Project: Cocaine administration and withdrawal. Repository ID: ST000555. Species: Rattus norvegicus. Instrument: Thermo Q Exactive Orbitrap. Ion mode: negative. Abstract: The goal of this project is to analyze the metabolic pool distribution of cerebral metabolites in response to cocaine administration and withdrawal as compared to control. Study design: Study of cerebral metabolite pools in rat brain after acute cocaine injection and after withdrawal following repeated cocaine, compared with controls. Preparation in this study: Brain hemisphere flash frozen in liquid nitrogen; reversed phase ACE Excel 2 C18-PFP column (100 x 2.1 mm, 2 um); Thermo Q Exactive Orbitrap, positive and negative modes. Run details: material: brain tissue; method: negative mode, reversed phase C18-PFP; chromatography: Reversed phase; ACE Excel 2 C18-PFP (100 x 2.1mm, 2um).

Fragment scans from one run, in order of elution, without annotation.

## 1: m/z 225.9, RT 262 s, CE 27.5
Product m/z: 167.1, 182.1, 184.1
Abund: 4, 9, 100

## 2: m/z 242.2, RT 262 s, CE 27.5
Product m/z: 86.1, 167.1, 180.1, 181.3, 197.1, 198.1, 212.9, 224.1, 225.2
Abund: 9, 17, 100, 16, 6, 9, 9, 17, 8

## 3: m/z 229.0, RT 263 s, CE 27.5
Product m/z: 111.0, 155.0, 167.2, 184.7, 189.0, 211.1
Abund: 100, 9, 4, 23, 22, 8

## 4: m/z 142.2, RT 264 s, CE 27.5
Product m/z: 58.0, 70.9, 71.9, 86.0, 95.0, 97.1, 98.0, 99.1, 101.0, 112.9, 114.0, 123.1, 125.1, 126.9, 133.3, 142.2
Abund: 1, 2, 1, 1, 1, 2, 1, 2, 2, 1, 1, 1, 1, 3, 4, 100

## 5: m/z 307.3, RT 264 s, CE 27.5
Product m/z: 257.2, 259.1, 260.2, 261.2, 262.3, 279.1, 289.2
Abund: 5, 100, 16, 95, 17, 9, 8

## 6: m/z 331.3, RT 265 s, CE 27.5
Product m/z: 162.0, 163.1, 243.1, 244.3, 269.2, 270.2, 287.2, 288.3, 313.1, 314.3
Abund: 54, 4, 33, 4, 53, 13, 100, 16, 31, 4

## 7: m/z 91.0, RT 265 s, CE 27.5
Product m/z: 59.0, 70.9, 89.0, 91.0
Abund: 4, 6, 2, 100

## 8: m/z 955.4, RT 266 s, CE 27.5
Product m/z: 928.8, 929.4, 931.6, 932.3, 934.4, 937.8, 940.3
Abund: 13, 5, 9, 7, 14, 100, 10

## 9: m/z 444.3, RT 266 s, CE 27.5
Product m/z: 127.9, 146.0, 181.0, 225.1, 254.1, 271.3, 314.2, 315.2, 316.2, 354.3, 382.4, 399.0, 400.3, 401.3, 426.2, 427.2
Abund: 30, 58, 9, 16, 5, 31, 38, 66, 5, 5, 6, 4, 97, 23, 100, 37

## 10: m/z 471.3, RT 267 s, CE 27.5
Product m/z: 154.0, 217.2, 257.8, 270.0, 278.1, 320.1, 326.3, 331.4, 333.4, 341.2, 343.4, 372.1, 386.1, 395.7, 396.9, 399.3, 400.4, 409.4, 412.2, 426.4, 427.3, 428.3, 435.2, 439.7, 449.6, 452.1, 453.3, 454.1
Abund: 61, 23, 22, 24, 17, 35, 18, 15, 15, 16, 14, 21, 24, 20, 44, 17, 21, 34, 19, 95, 53, 55, 20, 51, 19, 36, 100, 38

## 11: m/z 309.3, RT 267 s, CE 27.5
Product m/z: 247.2, 248.3, 265.1, 291.2, 292.2
Abund: 100, 18, 5, 55, 11

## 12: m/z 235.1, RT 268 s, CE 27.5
Product m/z: 78.9, 190.1, 191.0, 217.1, 220.3
Abund: 100, 10, 16, 4, 43
